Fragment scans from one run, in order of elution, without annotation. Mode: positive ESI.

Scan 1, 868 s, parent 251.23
mass_to_charge <- c(95.1248, 104.9162, 139.0895, 141.1321, 148.8888, 159.0508, 161.0808, 162.1333, 163.0835, 167.1588, 168.9987, 177.1037, 177.8832, 179.2160, 181.1965, 183.0287, 191.0907, 193.1024, 195.1050, 201.1997, 205.0001, 207.0351, 207.8959, 209.0877, 209.8633, 210.7701, 215.2682, 221.2160, 221.9424, 230.7802, 233.1482, 237.0635, 239.1279, 244.9083)
i <- c(43, 32, 179, 39, 106, 91, 29, 37, 119, 108, 70, 121, 24, 68, 66, 44, 43, 216, 288, 610, 147, 104, 34, 103, 96, 24, 84, 299, 373, 469, 1000, 140, 191, 25)

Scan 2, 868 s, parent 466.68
mass_to_charge <- c(140.9583, 215.1125, 235.0081, 237.1401, 241.0335, 245.1441, 248.2195, 299.0993, 319.0928, 322.9620, 326.8631, 331.0686, 346.4019, 348.1797, 348.8301, 365.3399, 366.2358, 367.2226, 368.1804, 381.8211, 383.0987, 385.4078, 386.1227, 392.2910, 419.7245, 421.0716, 424.2231, 429.8993, 430.5110, 431.2804, 434.1044, 437.0300, 438.2285, 439.2708, 448.1306, 449.2088)
i <- c(227, 112, 86, 65, 90, 72, 130, 107, 103, 563, 287, 116, 93, 200, 150, 73, 96, 251, 226, 125, 113, 215, 124, 111, 99, 163, 75, 85, 261, 74, 100, 88, 80, 174, 1000, 521)

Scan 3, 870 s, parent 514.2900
mass_to_charge <- c(204.2068, 205.1518, 294.0703, 295.1614, 296.2809, 297.2976, 307.8601, 356.1696, 363.3289, 368.3858, 369.1886, 370.2480, 398.2233, 399.1793, 400.2394, 409.2870, 430.2140, 431.1164, 438.4026, 439.2360, 440.1941, 448.4638, 449.3483, 450.1896, 458.2284, 459.2570, 468.2957, 476.4296, 477.3749, 478.4050, 482.1525, 485.2778, 486.4303, 495.3030, 496.3169, 497.2370)
i <- c(15, 12, 23, 90, 26, 10, 13, 19, 10, 46, 56, 125, 23, 41, 22, 13, 10, 17, 12, 25, 11, 33, 24, 12, 45, 53, 39, 93, 102, 22, 14, 26, 49, 739, 1000, 122)

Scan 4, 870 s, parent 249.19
mass_to_charge <- c(92.8991, 94.9731, 121.1411, 122.9743, 128.9689, 137.1085, 147.1863, 157.1277, 161.1452, 172.7887, 175.1409, 176.1337, 185.2273, 191.0317, 192.0140, 193.1041, 204.9691, 207.2112, 210.9755, 213.2219, 217.1994, 219.1122, 221.0981, 221.9618, 222.9606, 225.9226, 229.8975, 231.0150, 232.1217, 233.9808, 235.1309, 238.0993, 240.0501, 243.2481, 244.2055, 246.9224)
i <- c(56, 77, 63, 46, 26, 153, 222, 26, 393, 614, 51, 24, 47, 57, 40, 228, 305, 338, 112, 219, 194, 151, 916, 78, 107, 31, 314, 1000, 47, 237, 43, 454, 335, 54, 175, 94)

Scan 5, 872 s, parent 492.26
mass_to_charge <- c(217.9272, 219.0408, 220.1566, 223.1245, 274.1638, 423.1754, 424.3794, 428.2405, 440.4673, 441.1443, 442.1115, 446.0094, 447.1108, 454.9291, 456.1225, 458.3597, 459.1647, 460.0933, 473.1723, 474.2050)
i <- c(54, 47, 40, 11, 30, 50, 14, 24, 32, 167, 86, 12, 12, 12, 75, 127, 1000, 446, 869, 370)

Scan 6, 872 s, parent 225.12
mass_to_charge <- c(83.0175, 95.0749, 100.0341, 121.1415, 123.0892, 125.1104, 133.0489, 136.9828, 139.0194, 145.0335, 147.1541, 151.0817, 152.9851, 153.9818, 155.1014, 161.0157, 163.1512, 166.8303, 169.2151, 173.0548, 175.0518, 176.8996, 178.2170, 179.1193, 189.1963, 194.8343, 197.1591, 207.0527, 210.2419, 212.2502, 212.9055, 220.9470)
i <- c(72, 94, 949, 29, 76, 51, 55, 104, 29, 33, 63, 174, 30, 29, 29, 61, 22, 73, 64, 27, 25, 210, 168, 1000, 71, 82, 371, 420, 67, 27, 78, 41)

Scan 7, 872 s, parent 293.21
mass_to_charge <- c(101.0576, 139.0326, 148.9548, 162.9572, 173.1114, 176.2062, 177.2142, 178.8719, 191.2142, 195.1444, 201.1740, 207.1834, 209.2616, 219.0594, 222.9124, 225.0791, 233.0413, 235.2292, 236.9241, 242.2796, 246.8127, 247.9359, 248.9313, 249.8985, 254.0420, 255.0140, 261.0512, 264.0305, 265.2308, 270.3199, 275.1983, 277.8228, 280.3475, 281.1086, 283.8490, 290.8597)
i <- c(70, 54, 43, 101, 82, 46, 103, 75, 86, 160, 75, 57, 105, 57, 77, 66, 292, 220, 160, 189, 154, 125, 77, 116, 128, 76, 91, 43, 148, 58, 1000, 107, 233, 564, 131, 56)

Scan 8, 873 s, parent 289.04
mass_to_charge <- c(90.9091, 123.1189, 125.0082, 159.0313, 163.0759, 174.9816, 176.8906, 186.7863, 189.2377, 190.9888, 201.0896, 206.9953, 215.1697, 217.1827, 219.1600, 220.8975, 223.1701, 225.0753, 229.1389, 230.0631, 230.8091, 233.1876, 237.1997, 243.0704, 245.1360, 249.9233, 253.2366, 255.1483, 257.2068, 260.0235, 261.1416, 271.2249, 274.1385, 275.9102, 279.7787, 284.7543)
i <- c(67, 63, 113, 157, 52, 165, 139, 75, 160, 160, 120, 102, 104, 268, 238, 954, 80, 72, 135, 82, 77, 62, 59, 143, 91, 132, 58, 61, 69, 125, 109, 1000, 77, 49, 168, 49)

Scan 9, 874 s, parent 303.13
mass_to_charge <- c(137.1461, 145.0846, 175.1993, 183.0869, 190.9992, 199.2395, 200.0194, 201.1438, 207.2108, 217.1015, 229.0877, 230.2822, 243.2538, 251.2078, 256.1407, 256.9229, 258.0840, 259.2471, 261.1477, 266.7675, 273.2558, 274.3194, 275.1832, 280.1208, 284.8965, 286.1040, 287.0435, 288.0188, 290.0016, 294.2697, 296.6783, 300.7826)
i <- c(58, 47, 89, 49, 61, 46, 48, 63, 51, 54, 452, 40, 117, 55, 190, 289, 94, 62, 38, 63, 65, 92, 267, 63, 1000, 157, 58, 97, 37, 194, 44, 47)

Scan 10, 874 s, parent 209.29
mass_to_charge <- c(63.0587, 80.9390, 95.0097, 107.1164, 109.1187, 113.0620, 120.9928, 125.1389, 126.9681, 135.1330, 137.0116, 139.0280, 146.9454, 151.1033, 153.1245, 161.9856, 163.0323, 165.1451, 167.0348, 168.0759, 173.2111, 176.8514, 179.0399, 180.1868, 181.0848, 191.0286, 191.9703, 194.9779, 205.1498, 205.7691)
i <- c(25, 83, 132, 62, 161, 60, 53, 31, 30, 287, 41, 249, 35, 207, 165, 136, 699, 77, 329, 29, 164, 30, 69, 78, 454, 1000, 75, 36, 67, 20)

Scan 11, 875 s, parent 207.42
mass_to_charge <- c(89.0730, 90.8802, 95.0515, 107.1238, 108.9982, 119.0750, 120.9119, 122.9891, 131.1162, 133.1024, 140.0343, 145.0957, 147.1270, 149.1084, 152.0711, 161.0602, 162.1524, 163.0046, 165.1482, 165.9219, 177.2089, 178.1380, 179.0035, 179.9607, 184.9848, 188.9755, 190.1080, 192.2212, 198.1367)
i <- c(49, 44, 59, 52, 44, 104, 115, 186, 44, 384, 47, 314, 381, 146, 61, 363, 225, 65, 585, 46, 101, 45, 256, 280, 38, 1000, 122, 86, 35)

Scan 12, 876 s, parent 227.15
mass_to_charge <- c(93.0540, 95.0650, 99.0691, 105.0716, 107.1456, 110.8855, 118.9001, 121.0363, 128.9132, 131.0521, 133.0229, 135.0206, 140.0169, 142.8200, 144.9386, 147.1099, 149.0439, 152.9675, 153.9746, 155.0910, 157.1286, 161.1965, 163.0668, 165.1825, 167.1139, 171.1930, 172.8515, 175.1233, 177.0105, 181.1810, 183.0919, 185.1720, 191.2010, 203.0498, 209.0868, 213.0505)
i <- c(29, 36, 42, 18, 21, 27, 43, 31, 26, 48, 48, 34, 22, 16, 65, 83, 66, 52, 41, 32, 162, 18, 89, 98, 94, 133, 16, 223, 139, 244, 20, 141, 181, 14, 1000, 17)

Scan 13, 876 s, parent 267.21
mass_to_charge <- c(94.9414, 100.0394, 120.9949, 129.1045, 133.1524, 144.8529, 149.1276, 167.1306, 173.0407, 185.1451, 186.2387, 187.2036, 194.2324, 199.2220, 209.2555, 213.1980, 223.0656, 224.2126, 231.2663, 235.2027, 236.9319, 238.1828, 239.0396, 240.0706, 241.9353, 248.0683, 249.2107, 250.1939, 251.9800, 258.9811, 261.8269, 265.3277)
i <- c(32, 346, 45, 41, 47, 76, 62, 64, 38, 35, 59, 55, 90, 138, 65, 38, 72, 34, 109, 55, 66, 41, 296, 66, 114, 219, 1000, 96, 98, 69, 130, 62)

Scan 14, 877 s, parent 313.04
mass_to_charge <- c(91.0933, 102.0668, 149.1525, 155.1196, 176.9407, 183.1748, 199.0312, 203.1844, 204.0628, 213.2602, 224.2431, 239.0635, 241.2095, 245.0638, 249.8211, 250.8047, 252.1997, 256.8733, 264.0015, 266.0990, 267.1433, 270.7655, 274.2239, 276.1143, 277.2576, 279.9583, 281.3221, 283.2143, 283.8691, 285.1414, 292.1346, 294.1469, 295.1736, 301.3229, 302.1022, 304.1530)
i <- c(43, 141, 768, 23, 1000, 27, 33, 23, 29, 33, 38, 48, 53, 192, 47, 27, 31, 782, 30, 139, 198, 97, 118, 82, 55, 30, 49, 55, 47, 270, 30, 122, 189, 66, 39, 73)

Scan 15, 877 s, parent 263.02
mass_to_charge <- c(105.1331, 111.1313, 125.9213, 131.1609, 153.0723, 161.1362, 166.2103, 170.0044, 182.8883, 193.2494, 199.1953, 205.2638, 206.0527, 207.1198, 208.9059, 217.1588, 218.9548, 220.2678, 227.2780, 230.0267, 230.9590, 233.1332, 233.9308, 234.9106, 240.0264, 241.9157, 244.0609, 244.9822, 247.1915, 248.9993, 250.8012, 254.0908, 260.1560)
i <- c(27, 33, 10, 27, 13, 27, 17, 13, 17, 91, 14, 29, 43, 94, 13, 21, 69, 147, 37, 1000, 143, 14, 138, 172, 29, 66, 172, 297, 107, 14, 16, 23, 24)

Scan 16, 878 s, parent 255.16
mass_to_charge <- c(94.9379, 107.1045, 119.0196, 121.0721, 126.9063, 128.1469, 130.1707, 133.8755, 136.9238, 141.0628, 145.0837, 147.1474, 149.1525, 160.8745, 168.9332, 175.1518, 177.0463, 178.8480, 183.1254, 184.0678, 194.9398, 199.0116, 200.0423, 203.1019, 205.2312, 209.0611, 213.1485, 224.9847, 226.0990, 227.0497, 237.1976, 238.0383, 238.9819, 239.8530, 242.1841, 244.8727)
i <- c(116, 62, 63, 183, 36, 58, 159, 39, 71, 155, 90, 114, 334, 197, 63, 53, 86, 116, 584, 37, 247, 553, 203, 1000, 295, 425, 319, 425, 407, 593, 480, 76, 41, 321, 48, 58)

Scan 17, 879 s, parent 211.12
mass_to_charge <- c(83.0466, 93.0005, 94.9409, 99.0028, 109.1098, 110.8562, 113.0490, 115.0517, 119.0506, 120.9766, 123.1411, 127.0802, 131.0919, 132.9577, 135.0031, 137.0634, 140.9118, 142.1007, 147.1187, 149.0477, 153.1697, 154.1773, 155.0407, 159.0565, 164.1396, 165.1337, 169.1072, 175.0293, 177.1364, 183.0633, 189.1300, 193.0624, 196.0301, 196.9381, 198.8394, 206.0184)
i <- c(26, 26, 172, 47, 88, 40, 48, 25, 57, 43, 169, 90, 25, 151, 34, 114, 38, 703, 41, 158, 44, 31, 84, 231, 172, 672, 137, 188, 133, 624, 40, 1000, 41, 26, 54, 42)

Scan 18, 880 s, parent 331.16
mass_to_charge <- c(107.8971, 163.1918, 184.8298, 191.0236, 195.2442, 203.2278, 216.8620, 226.1811, 229.1292, 238.0716, 244.8955, 245.9789, 247.2105, 249.0514, 253.1580, 257.1958, 258.9753, 263.1202, 264.8493, 271.2848, 272.8698, 275.0837, 284.3419, 285.2693, 287.1094, 295.0527, 296.1110, 302.2332, 303.3291, 306.3159, 309.7817, 311.8943, 313.3073, 325.0953, 328.1643, 329.0067)
i <- c(636, 195, 98, 125, 298, 200, 126, 99, 154, 113, 99, 180, 662, 202, 250, 1000, 294, 135, 306, 223, 251, 337, 395, 692, 237, 298, 97, 461, 307, 195, 110, 106, 866, 115, 122, 128)

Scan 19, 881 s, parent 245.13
mass_to_charge <- c(111.0718, 135.1042, 143.0657, 149.0275, 157.1591, 158.0081, 171.1685, 177.0789, 187.2197, 189.1170, 190.1113, 199.0244, 200.9345, 203.0842, 209.2465, 214.2703, 215.2668, 216.0025, 217.0818, 221.9285, 224.8171, 227.0092, 232.8873, 236.7800)
i <- c(35, 129, 99, 511, 31, 17, 31, 984, 62, 67, 84, 283, 49, 425, 73, 68, 95, 51, 1000, 83, 98, 879, 314, 21)

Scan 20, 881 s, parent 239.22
mass_to_charge <- c(80.8959, 88.0764, 94.9350, 119.0125, 120.9615, 133.1292, 134.9475, 138.1090, 141.0212, 147.0640, 159.0236, 162.8249, 164.0080, 164.9609, 167.1046, 171.9944, 177.1958, 179.1105, 181.2122, 182.9851, 184.0015, 192.1086, 193.1269, 193.9170, 195.0736, 197.0510, 203.1467, 211.0378, 219.0982, 221.1499, 222.0916, 224.0934, 225.2352, 226.8674, 228.9311, 230.8306)
i <- c(51, 66, 53, 81, 159, 183, 82, 57, 225, 71, 63, 146, 86, 97, 509, 92, 60, 217, 70, 177, 48, 64, 229, 67, 49, 50, 67, 570, 49, 1000, 97, 59, 109, 301, 119, 52)

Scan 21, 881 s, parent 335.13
mass_to_charge <- c(169.9004, 176.9624, 185.2074, 201.1467, 206.2014, 207.2033, 210.8578, 212.2575, 224.2167, 229.2157, 235.9534, 245.2783, 247.3016, 250.0452, 250.9755, 258.0625, 259.2009, 260.0998, 262.2189, 264.9594, 267.0592, 275.1357, 276.0565, 277.0810, 278.8057, 280.7315, 285.3297, 288.1826, 289.1056, 299.1630, 302.3304, 303.0652, 305.3737, 306.3235, 307.2085, 317.2988)
i <- c(53, 73, 45, 65, 33, 35, 46, 36, 31, 42, 42, 33, 86, 1000, 130, 41, 86, 65, 33, 71, 122, 73, 33, 93, 55, 47, 32, 61, 144, 58, 106, 72, 126, 73, 58, 342)

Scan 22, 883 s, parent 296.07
mass_to_charge <- c(149.0015, 165.1688, 174.0615, 176.8871, 178.0318, 208.9910, 210.2278, 218.1308, 221.8710, 222.9831, 223.9824, 226.8356, 228.0582, 233.2451, 234.0546, 235.2539, 236.0447, 237.2489, 238.9141, 250.2552, 251.1336, 253.9005, 259.1733, 260.0810, 261.0030, 263.9423, 267.1614, 268.0059, 275.8266, 277.0812, 278.2311, 278.9553, 283.8390, 285.9277, 287.2016)
i <- c(28, 24, 20, 197, 43, 22, 19, 44, 21, 98, 50, 34, 58, 32, 22, 27, 18, 28, 39, 125, 19, 26, 39, 86, 97, 28, 98, 24, 26, 367, 290, 1000, 30, 19, 64)

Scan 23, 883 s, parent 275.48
mass_to_charge <- c(118.9672, 130.9486, 137.1666, 148.9061, 159.1839, 160.8462, 181.9903, 190.0714, 193.1546, 197.0798, 200.0489, 203.2286, 215.2034, 217.0683, 218.0929, 224.7711, 227.0064, 229.1097, 232.2941, 233.1239, 237.0038, 238.1037, 244.3028, 245.7397, 246.8953, 254.0387, 257.0777, 258.1169, 261.2307, 261.9671, 272.9034)
i <- c(59, 58, 117, 142, 53, 69, 57, 80, 97, 155, 100, 199, 134, 253, 261, 109, 56, 478, 115, 393, 178, 152, 104, 437, 590, 112, 1000, 76, 306, 101, 62)

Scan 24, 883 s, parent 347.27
mass_to_charge <- c(193.8760, 194.9916, 195.7707, 205.2008, 207.0855, 209.2416, 211.1784, 215.2329, 216.9748, 220.8813, 223.2424, 230.1636, 231.1547, 236.1287, 242.1512, 244.2561, 245.1286, 255.0931, 272.2398, 273.1781, 275.1208, 279.1016, 287.0728, 289.1422, 301.1643, 303.1700, 310.3145, 315.2063, 318.1385, 319.0308, 328.2074, 329.2357, 334.3059, 338.7158, 344.0553, 345.0952)
i <- c(69, 64, 88, 90, 88, 157, 97, 55, 83, 216, 113, 75, 118, 258, 118, 205, 90, 95, 70, 377, 103, 187, 103, 204, 573, 118, 152, 219, 87, 156, 278, 1000, 58, 260, 99, 58)

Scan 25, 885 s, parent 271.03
mass_to_charge <- c(95.1018, 97.0748, 106.9819, 120.9421, 135.0613, 160.0443, 161.0065, 163.1780, 173.0600, 181.0510, 183.1861, 189.1705, 201.0648, 211.2588, 212.2147, 213.1398, 214.0825, 215.1677, 224.0063, 224.9132, 226.1129, 227.2617, 229.1882, 232.8275, 233.9581, 239.0792, 240.1519, 241.0817, 241.9753, 242.9926, 245.0005, 252.0722, 253.1385, 253.9918, 256.1519, 261.3191)
i <- c(68, 39, 49, 57, 156, 37, 46, 102, 89, 60, 111, 42, 75, 94, 118, 127, 54, 131, 133, 75, 120, 60, 60, 42, 139, 191, 215, 241, 444, 437, 40, 103, 386, 81, 1000, 46)

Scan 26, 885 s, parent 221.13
mass_to_charge <- c(70.0031, 90.9905, 92.8698, 120.9800, 123.0672, 133.9514, 135.1281, 136.9669, 138.9284, 149.1674, 150.9684, 153.0080, 161.1448, 164.1487, 165.1512, 175.1185, 179.1149, 182.8262, 185.1034, 192.9072, 194.8590, 199.0165, 201.9198, 203.1040, 204.0771, 206.0141, 206.9541, 211.9623, 212.8961)
i <- c(13, 1000, 54, 129, 85, 97, 39, 55, 28, 140, 64, 45, 326, 22, 80, 235, 314, 128, 255, 155, 170, 33, 16, 987, 156, 402, 31, 69, 96)

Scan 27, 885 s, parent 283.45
mass_to_charge <- c(88.0269, 102.0326, 122.9167, 137.1111, 146.8337, 153.0293, 173.2125, 176.8836, 183.2259, 191.1449, 195.1491, 197.8162, 198.9978, 208.0035, 209.0598, 213.0000, 214.9215, 223.1055, 223.9820, 226.9356, 233.2225, 237.1678, 239.1583, 240.2592, 241.1625, 246.2518, 247.1782, 251.1937, 255.1963, 256.8015, 265.0746, 266.1601, 268.0527, 268.8707, 271.0657, 273.9142)
i <- c(323, 150, 40, 55, 105, 46, 41, 50, 53, 102, 76, 64, 48, 43, 188, 94, 138, 161, 90, 51, 83, 291, 149, 68, 121, 65, 221, 65, 168, 45, 1000, 42, 64, 57, 116, 124)

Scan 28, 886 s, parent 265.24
mass_to_charge <- c(100.0839, 124.9791, 133.0428, 135.1809, 147.0971, 148.8904, 165.1847, 169.0687, 176.9758, 179.1743, 191.0029, 192.1888, 193.0342, 194.1043, 205.1438, 207.1512, 215.0804, 219.0447, 225.1397, 229.0224, 235.1542, 237.1871, 239.2295, 246.2018, 247.3137, 248.2551, 249.9017, 251.3015, 252.0087, 254.7683, 256.1892, 257.8451, 259.2360)
i <- c(1000, 37, 12, 66, 10, 32, 51, 17, 76, 45, 33, 41, 23, 106, 58, 76, 14, 112, 21, 82, 37, 101, 20, 27, 210, 11, 24, 30, 30, 26, 41, 47, 61)

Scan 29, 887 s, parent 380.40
mass_to_charge <- c(135.9123, 177.0438, 197.1335, 199.9347, 219.2138, 232.0563, 242.8479, 243.9486, 259.2218, 265.9913, 269.0987, 272.7677, 276.1709, 278.8161, 282.8527, 285.1688, 299.8919, 311.8619, 321.0679, 323.9331, 329.8708, 331.9261, 334.1729, 344.3962, 351.0129, 351.9746, 353.3229, 356.4296, 357.2173, 362.2809, 363.3263, 366.3106, 367.3065, 370.4316, 372.0083)
i <- c(31, 71, 33, 56, 28, 58, 64, 316, 96, 53, 1000, 44, 70, 42, 185, 32, 35, 95, 131, 63, 82, 47, 208, 63, 75, 69, 63, 103, 108, 207, 82, 108, 66, 159, 38)

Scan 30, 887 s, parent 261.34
mass_to_charge <- c(91.1134, 92.9472, 106.9875, 135.1234, 136.9487, 146.9520, 166.9432, 168.8333, 171.8210, 173.0075, 177.1246, 181.0604, 184.9785, 186.8052, 190.1655, 191.1325, 192.8973, 194.0667, 194.9005, 196.9644, 199.1482, 207.0192, 209.1733, 215.0914, 218.0027, 219.2167, 229.0151, 230.2187, 231.1506, 233.2011, 234.1608, 237.8216, 241.9579, 243.2193, 255.1130)
i <- c(59, 67, 148, 57, 73, 31, 111, 71, 37, 444, 157, 65, 58, 189, 43, 39, 35, 85, 121, 57, 44, 54, 71, 1000, 31, 44, 181, 52, 70, 436, 87, 42, 53, 276, 76)

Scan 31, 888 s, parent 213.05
mass_to_charge <- c(85.0701, 86.0539, 93.0660, 97.1210, 100.1027, 101.0032, 106.8730, 109.9544, 110.9658, 121.0218, 129.1718, 131.0330, 137.1468, 139.0780, 143.1318, 144.1712, 147.1564, 151.1333, 153.1986, 155.0287, 158.9857, 163.1229, 165.0340, 167.0790, 167.9602, 168.9919, 178.8848, 180.8436, 182.8407, 183.8102, 184.9603, 186.9946, 194.9855, 198.1494, 211.2231)
i <- c(27, 32, 64, 136, 60, 92, 128, 49, 25, 58, 107, 48, 47, 61, 269, 38, 102, 97, 98, 79, 95, 96, 35, 252, 77, 108, 36, 40, 23, 22, 991, 24, 1000, 731, 50)

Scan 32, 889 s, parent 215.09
mass_to_charge <- c(97.0563, 107.1083, 118.9823, 122.9286, 134.0365, 134.8977, 136.9392, 144.8976, 146.0139, 146.8562, 149.1733, 150.8631, 159.2086, 161.1579, 163.0060, 169.0894, 171.2004, 172.0636, 173.0959, 177.1776, 178.0419, 187.0256, 187.8689, 188.8312, 196.9644, 198.2086, 200.1351, 201.0911, 203.2371, 204.9443, 206.1879, 210.0934)
i <- c(59, 48, 59, 128, 141, 42, 36, 104, 52, 38, 64, 51, 395, 40, 40, 159, 170, 57, 462, 150, 64, 1000, 39, 58, 334, 83, 344, 160, 67, 50, 87, 111)

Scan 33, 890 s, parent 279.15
mass_to_charge <- c(122.9586, 127.1105, 139.0375, 149.1052, 165.1077, 166.9244, 179.1093, 181.1009, 191.9663, 193.2037, 195.0183, 197.0940, 201.2185, 207.1396, 211.0296, 217.8105, 218.9865, 221.1672, 223.1936, 231.1378, 233.2049, 234.2646, 235.1969, 237.2575, 243.2746, 249.1844, 251.2340, 255.2226, 256.0959, 261.2136, 262.1643, 263.1827, 265.2126, 268.2680, 269.0030, 272.6962)
i <- c(38, 36, 56, 1000, 348, 94, 59, 46, 39, 58, 95, 64, 58, 193, 73, 36, 187, 134, 63, 47, 394, 75, 233, 52, 61, 88, 82, 129, 70, 983, 50, 54, 37, 94, 58, 33)

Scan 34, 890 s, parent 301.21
mass_to_charge <- c(100.0659, 175.0385, 189.1104, 194.9871, 199.0957, 201.0552, 204.2514, 213.2725, 215.1022, 215.8167, 218.8251, 219.7630, 224.7395, 227.2451, 229.0547, 232.9717, 242.3037, 245.0669, 254.0634, 254.9241, 257.1599, 258.2606, 263.0377, 264.7400, 268.1282, 268.9440, 272.9693, 274.1465, 274.8224, 279.9221, 283.2251, 284.9397, 287.1266, 291.2153, 292.1758, 294.9089)
i <- c(152, 303, 156, 211, 114, 130, 221, 208, 141, 104, 217, 92, 108, 201, 837, 345, 143, 363, 141, 1000, 501, 191, 134, 167, 134, 84, 850, 186, 98, 157, 856, 193, 363, 142, 251, 203)

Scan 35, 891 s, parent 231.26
mass_to_charge <- c(95.0501, 97.9458, 99.0446, 106.9654, 118.9751, 130.0500, 133.0570, 138.9646, 139.9608, 145.0415, 147.0457, 149.0752, 157.0124, 160.9862, 162.9623, 171.0645, 173.1853, 175.0722, 184.9736, 187.2393, 188.9581, 192.9471, 193.9067, 195.1846, 197.2419, 202.9673, 207.9624, 209.7810, 210.7766, 211.9581, 213.0446, 214.1342, 215.0302, 215.9911, 217.1756, 224.9198)
i <- c(47, 314, 103, 45, 126, 66, 83, 867, 40, 61, 57, 50, 50, 82, 108, 290, 88, 186, 137, 139, 188, 35, 37, 40, 34, 131, 56, 55, 54, 134, 792, 1000, 75, 114, 65, 130)

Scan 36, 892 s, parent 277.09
mass_to_charge <- c(147.1368, 148.9912, 161.0888, 163.1558, 165.0710, 166.9476, 175.1351, 189.1894, 198.0798, 199.1816, 200.1286, 205.2311, 208.0539, 213.1647, 217.0954, 221.1565, 225.7708, 229.2740, 230.2761, 231.0744, 235.1087, 240.0664, 241.1243, 242.2829, 244.2081, 245.1966, 246.7657, 248.0589, 249.1045, 253.1358, 254.0808, 255.7647, 258.2937, 259.1824, 262.2347, 264.8544)
i <- c(53, 147, 56, 128, 1000, 51, 125, 61, 70, 141, 95, 68, 95, 59, 55, 51, 63, 83, 158, 173, 143, 142, 297, 373, 76, 76, 305, 79, 261, 153, 61, 163, 381, 427, 490, 73)

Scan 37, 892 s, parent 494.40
mass_to_charge <- c(204.1385, 213.8932, 242.1823, 274.2800, 275.2135, 276.1957, 278.1871, 293.1534, 294.2916, 295.3208, 374.2710, 380.3758, 396.3992, 412.4647, 428.2151, 429.3276, 430.4311, 431.3972, 438.0977, 439.3523, 440.4384, 447.2638, 448.2937, 449.4955, 456.3527, 457.1902, 458.2055, 459.3613, 461.1898, 462.2295, 463.2915, 466.2912, 467.1943, 475.5603, 476.3075, 477.2820)
i <- c(71, 102, 45, 68, 85, 203, 44, 66, 82, 153, 57, 44, 39, 51, 118, 106, 426, 128, 56, 66, 143, 49, 193, 54, 205, 192, 1000, 148, 60, 115, 43, 256, 67, 270, 561, 94)

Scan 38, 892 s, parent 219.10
mass_to_charge <- c(70.9986, 81.0158, 91.0981, 99.1238, 106.9798, 107.9255, 121.0237, 133.0742, 135.0904, 136.9709, 144.8553, 146.9645, 149.1884, 151.0399, 158.1301, 159.0467, 160.8488, 162.0432, 163.1339, 173.0361, 174.9943, 177.1689, 178.1758, 185.8842, 191.1540, 196.0157, 201.1667, 203.1376, 204.1191)
i <- c(23, 22, 38, 54, 65, 22, 123, 91, 205, 182, 78, 99, 139, 24, 27, 58, 84, 24, 188, 219, 84, 1000, 27, 55, 251, 68, 814, 449, 95)

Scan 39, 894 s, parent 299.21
mass_to_charge <- c(100.0446, 123.1298, 135.1165, 163.0320, 179.1611, 185.1492, 186.9382, 197.1907, 198.0894, 198.9965, 201.0134, 211.2002, 214.9635, 225.2098, 227.1586, 231.1395, 238.9977, 240.1565, 241.2572, 242.9600, 253.2549, 255.2484, 256.1052, 257.0839, 261.1987, 263.0311, 267.1050, 271.0759, 279.9837, 281.2112, 283.0699, 284.0826, 287.7883, 292.0285, 292.7303, 296.8967)
i <- c(97, 49, 81, 370, 57, 73, 61, 191, 63, 124, 63, 238, 202, 316, 790, 325, 126, 54, 71, 86, 665, 237, 172, 105, 617, 331, 220, 608, 85, 1000, 145, 260, 61, 174, 57, 131)

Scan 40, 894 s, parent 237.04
mass_to_charge <- c(90.9789, 105.0519, 107.0972, 109.0363, 117.1074, 118.9870, 120.9444, 123.0530, 135.0582, 139.0414, 153.0936, 155.1880, 159.0420, 164.8236, 167.1396, 169.1249, 174.8982, 175.9406, 176.9627, 179.2047, 181.2225, 189.0479, 193.1879, 194.1772, 195.0511, 200.2270, 201.2592, 203.2092, 205.2007, 209.1832, 218.0539, 219.1175, 222.0740, 228.0544, 234.2621, 235.0556)
i <- c(309, 888, 163, 576, 1000, 178, 144, 218, 201, 136, 194, 389, 169, 239, 338, 248, 266, 187, 636, 879, 342, 180, 283, 384, 553, 196, 278, 741, 196, 889, 803, 901, 270, 206, 332, 387)

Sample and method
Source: Okeania hirsuta
Study: Cyanobacteria, Okeania hirsuta
